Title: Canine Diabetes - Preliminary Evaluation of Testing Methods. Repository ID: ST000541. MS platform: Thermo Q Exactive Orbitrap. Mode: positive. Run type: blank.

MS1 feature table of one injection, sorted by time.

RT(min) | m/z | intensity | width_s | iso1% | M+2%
9.24 | 83.517 | 2.1e5 | 2 | - | -
9.24 | 73.532 | 1.4e5 | 2 | - | -
9.24 | 95.044 | 2.6e5 | 4 | - | -
9.24 | 90.507 | 2.5e5 | 5 | - | -
9.25 | 102.006 | 3.2e5 | 10 | - | -
9.26 | 102.141 | 9.5e4 | 1 | - | -
9.26 | 95.044 | 2.5e5 | 1 | - | -
9.26 | 77.999 | 1.5e5 | 3 | - | -
9.26 | 73.532 | 1.3e5 | 1 | - | -
9.26 | 101.926 | 7.6e4 | 2 | - | -
9.27 | 91.505 | 1.0e5 | 3 | - | -
9.27 | 90.550 | 7.8e4 | 7 | - | -
9.28 | 79.018 | 2.6e5 | 2 | - | -
9.28 | 441.245 | 8.1e4 | 2 | - | -
9.29 | 147.062 | 6.8e4 | 4 | - | -
9.29 | 83.517 | 2.5e5 | 3 | - | -
9.29 | 95.044 | 2.6e5 | 2 | - | -
9.30 | 99.014 | 2.6e5 | 12 | - | -
9.30 | 77.999 | 1.7e5 | 3 | - | -
9.31 | 95.044 | 2.9e5 | 2 | - | -
9.31 | 79.018 | 2.7e5 | 2 | - | -
9.31 | 73.532 | 1.3e5 | 2 | - | -
9.31 | 256.169 | 7.4e4 | 3 | 17 | -
9.31 | 171.149 | 3.0e5 | 559 | 12 | -
9.31 | 88.509 | 1.0e5 | 7 | - | -
9.31 | 89.008 | 8.9e4 | 16 | - | -
9.32 | 91.504 | 1.1e5 | 2 | - | -
9.33 | 79.018 | 2.6e5 | 1 | - | -
9.34 | 83.517 | 2.3e5 | 3 | - | -
9.34 | 73.532 | 1.6e5 | 2 | - | -
9.34 | 156.067 | 2.5e5 | 3 | 17 | -
9.34 | 79.018 | 2.4e5 | 1 | - | -
9.34 | 236.185 | 2.2e5 | 3 | 16 | -
9.34 | 135.554 | 6.8e4 | 3 | - | -
9.34 | 73.065 | 2.0e5 | 5 | - | -
9.34 | 222.170 | 1.0e5 | 4 | - | -
9.35 | 209.158 | 1.2e5 | 3 | - | -
9.35 | 82.537 | 3.8e5 | 3 | - | -
9.35 | 144.559 | 1.0e5 | 2 | - | -
9.35 | 170.046 | 9.7e4 | 3 | - | -
9.36 | 79.018 | 2.6e5 | 2 | - | -
9.36 | 83.517 | 2.4e5 | 2 | - | -
9.36 | 73.532 | 1.8e5 | 1 | - | -
9.36 | 102.061 | 3.2e5 | 22 | - | -
9.36 | 245.138 | 6.8e4 | 2 | - | -
9.37 | 77.999 | 1.3e5 | 2 | - | -
9.37 | 91.505 | 1.1e5 | 4 | - | -
9.37 | 82.537 | 3.9e5 | 2 | - | -
9.37 | 201.112 | 9.3e4 | 4 | - | -
9.38 | 73.532 | 1.6e5 | 3 | - | -
9.39 | 95.044 | 2.7e5 | 6 | - | -
9.39 | 82.019 | 1.3e5 | 1 | - | -
9.39 | 90.507 | 2.6e5 | 3 | - | -
9.39 | 251.161 | 2.4e5 | 2 | 15 | -
9.39 | 211.169 | 1.1e5 | 2 | 11 | -
9.40 | 82.537 | 3.7e5 | 2 | - | -
9.40 | 83.517 | 2.4e5 | 2 | - | -
9.40 | 77.999 | 1.6e5 | 4 | - | -
9.41 | 92.522 | 4.6e5 | 34 | - | -
9.41 | 79.018 | 2.6e5 | 2 | - | -
9.42 | 102.006 | 3.1e5 | 4 | - | -
9.42 | 233.116 | 8.1e4 | 2 | - | -
9.42 | 90.507 | 2.5e5 | 1 | - | -
9.42 | 89.008 | 1.0e5 | 10 | - | -
9.42 | 102.141 | 8.4e4 | 3 | - | -
9.43 | 79.018 | 2.6e5 | 2 | - | -
9.43 | 88.509 | 8.4e4 | 2 | - | -
9.44 | 82.537 | 3.7e5 | 1 | - | -
9.44 | 101.925 | 8.4e4 | 3 | - | -
9.44 | 140.010 | 9.7e4 | 291 | - | -
9.45 | 73.532 | 1.4e5 | 2 | - | -
9.45 | 83.517 | 2.4e5 | 2 | - | -
9.45 | 389.250 | 1.5e5 | 5 | 22 | -
9.45 | 216.159 | 8.6e4 | 2 | - | -
9.46 | 384.295 | 1.7e5 | 6 | 23 | -
9.46 | 345.226 | 4.2e5 | 2 | 18 | -
9.46 | 90.507 | 2.5e5 | 2 | - | -
9.46 | 212.604 | 1.9e5 | 4 | - | -
9.46 | 77.999 | 1.5e5 | 2 | - | -
9.46 | 367.268 | 1.1e5 | 5 | 23 | -
9.46 | 214.122 | 1.0e5 | 3 | - | -
9.47 | 367.208 | 9.6e4 | 5 | - | -
9.47 | 83.517 | 2.2e5 | 2 | - | -
9.47 | 155.059 | 1.2e5 | 6 | - | -
9.47 | 239.125 | 9.8e4 | 4 | - | -
9.48 | 79.018 | 2.7e5 | 5 | - | -
9.48 | 101.925 | 8.2e4 | 1 | - | -
9.48 | 441.245 | 8.0e4 | 2 | - | -
9.49 | 102.007 | 3.0e5 | 3 | - | -
9.49 | 82.019 | 1.3e5 | 2 | - | -
9.49 | 101.927 | 8.2e4 | 6 | - | -
9.49 | 95.044 | 3.0e5 | 6 | - | -
9.49 | 90.507 | 2.5e5 | 1 | - | -
9.49 | 88.509 | 1.0e5 | 3 | - | -
9.50 | 327.216 | 2.7e5 | 3 | - | -
9.50 | 77.998 | 1.3e5 | 1 | - | -
9.51 | 291.195 | 8.9e4 | 2 | - | -
9.51 | 83.517 | 2.3e5 | 1 | - | -
9.51 | 77.999 | 1.5e5 | 1 | - | -
9.51 | 73.532 | 1.4e5 | 1 | - | -
9.52 | 82.537 | 3.8e5 | 2 | - | -
9.52 | 130.159 | 9.3e4 | 3 | - | -
9.52 | 102.143 | 8.2e4 | 2 | - | -
9.52 | 91.505 | 1.2e5 | 7 | - | -
9.53 | 218.211 | 3.3e5 | 2 | 13 | -
9.53 | 82.518 | 7.3e4 | 2 | - | -
9.54 | 73.532 | 1.6e5 | 2 | - | -
9.56 | 77.998 | 1.3e5 | 2 | - | -
9.56 | 90.507 | 2.9e5 | 1 | - | -
9.56 | 79.018 | 2.6e5 | 4 | - | -
9.56 | 91.504 | 1.2e5 | 3 | - | -
9.56 | 73.532 | 1.5e5 | 1 | - | -
9.57 | 90.507 | 2.8e5 | 1 | - | -
9.57 | 95.044 | 2.6e5 | 4 | - | -
9.58 | 83.517 | 2.2e5 | 2 | - | -
9.58 | 77.999 | 1.5e5 | 16 | - | -
9.59 | 99.014 | 2.7e5 | 35 | - | -
9.60 | 102.007 | 3.0e5 | 4 | - | -
9.60 | 83.517 | 2.3e5 | 1 | - | -
9.60 | 82.518 | 7.5e4 | 9 | - | -
9.61 | 82.537 | 4.0e5 | 10 | - | -
9.61 | 198.127 | 6.8e4 | 4 | - | -
9.61 | 73.532 | 1.7e5 | 3 | - | -
9.61 | 91.504 | 1.0e5 | 2 | - | -
9.62 | 83.517 | 2.4e5 | 4 | - | -
9.62 | 79.018 | 2.2e5 | 1 | - | -
9.62 | 214.122 | 1.1e5 | 4 | - | -
9.62 | 176.106 | 9.6e4 | 3 | - | -
9.63 | 102.007 | 3.0e5 | 2 | - | -
9.63 | 88.076 | 2.4e5 | 2 | - | -
9.63 | 73.532 | 1.5e5 | 1 | - | -
9.63 | 91.504 | 1.4e5 | 3 | - | -
9.63 | 90.507 | 2.7e5 | 1 | - | -
9.63 | 345.226 | 2.3e5 | 2 | 18 | -
9.63 | 367.208 | 9.8e4 | 2 | - | -
9.63 | 212.604 | 8.9e4 | 2 | - | -
9.64 | 89.008 | 1.1e5 | 7 | - | -
9.64 | 90.548 | 8.8e4 | 10 | - | -
9.64 | 104.532 | 1.7e5 | 180 | - | -
9.64 | 101.926 | 9.2e4 | 2 | - | -
9.65 | 161.096 | 8.9e4 | 4 | - | -
9.65 | 102.006 | 3.2e5 | 7 | - | -
9.65 | 90.507 | 2.8e5 | 1 | - | -
9.65 | 95.044 | 2.8e5 | 2 | - | -
9.65 | 73.532 | 1.5e5 | 1 | - | -
9.67 | 91.504 | 1.4e5 | 4 | - | -
9.67 | 112.028 | 8.2e4 | 45 | - | -
9.68 | 147.062 | 2.6e5 | 17 | - | -
9.68 | 73.532 | 1.6e5 | 2 | - | -
9.68 | 88.509 | 9.5e4 | 2 | - | -
9.68 | 90.503 | 8.6e4 | 4 | - | -
9.69 | 90.507 | 3.1e5 | 2 | - | -
9.69 | 233.174 | 2.9e5 | 4 | - | -
9.69 | 83.517 | 2.4e5 | 2 | - | -
9.70 | 95.044 | 2.7e5 | 1 | - | -
9.70 | 255.156 | 2.4e5 | 4 | - | -
9.70 | 250.201 | 1.0e5 | 3 | - | -
9.70 | 90.507 | 3.0e5 | 1 | - | -
9.70 | 90.550 | 7.3e4 | 5 | - | -
9.70 | 125.096 | 8.1e4 | 19 | - | -
9.71 | 79.018 | 2.5e5 | 6 | - | -
9.72 | 90.507 | 2.9e5 | 1 | - | -
9.72 | 82.537 | 3.7e5 | 8 | - | -
9.72 | 102.142 | 1.1e5 | 1 | - | -
9.73 | 88.509 | 8.6e4 | 1 | - | -
9.73 | 82.518 | 8.5e4 | 4 | - | -
9.74 | 95.044 | 2.7e5 | 2 | - | -
9.74 | 83.517 | 2.3e5 | 3 | - | -
9.74 | 73.532 | 1.5e5 | 3 | - | -
9.74 | 167.575 | 8.0e4 | 12 | - | -
9.74 | 90.507 | 3.2e5 | 1 | - | -
9.74 | 251.161 | 6.8e4 | 2 | - | -
9.75 | 88.509 | 1.1e5 | 3 | - | -
9.75 | 141.127 | 1.8e5 | 5 | - | -
9.76 | 88.076 | 2.5e5 | 15 | - | -
9.76 | 211.096 | 1.4e5 | 2 | 11 | -
9.76 | 166.052 | 9.0e4 | 2 | - | -
9.76 | 149.059 | 1.6e5 | 2 | - | -
9.78 | 83.517 | 2.3e5 | 1 | - | -
9.78 | 90.507 | 3.1e5 | 1 | - | -
9.78 | 90.009 | 1.0e5 | 36 | - | -
9.79 | 73.532 | 1.4e5 | 1 | - | -
9.79 | 102.141 | 1.1e5 | 2 | - | -
9.80 | 90.507 | 3.3e5 | 1 | - | -
9.80 | 197.117 | 6.8e4 | 3 | - | -
9.81 | 95.044 | 2.5e5 | 2 | - | -
9.81 | 215.127 | 6.7e4 | 2 | - | -
9.81 | 101.925 | 9.6e4 | 1 | - | -
9.82 | 90.507 | 3.2e5 | 1 | - | -
9.82 | 103.037 | 2.4e5 | 252 | - | -
9.82 | 91.504 | 1.5e5 | 9 | - | -
9.82 | 171.005 | 1.5e5 | 316 | - | -
9.83 | 88.509 | 1.0e5 | 3 | - | -
9.83 | 109.101 | 9.7e4 | 6 | - | -
9.83 | 83.517 | 2.6e5 | 4 | - | -
9.83 | 73.532 | 1.6e5 | 1 | - | -
9.83 | 173.117 | 1.0e5 | 3 | - | -
9.84 | 162.067 | 2.7e5 | 2 | 16 | -
9.85 | 73.532 | 1.3e5 | 1 | - | -
9.85 | 203.127 | 1.3e5 | 2 | - | -
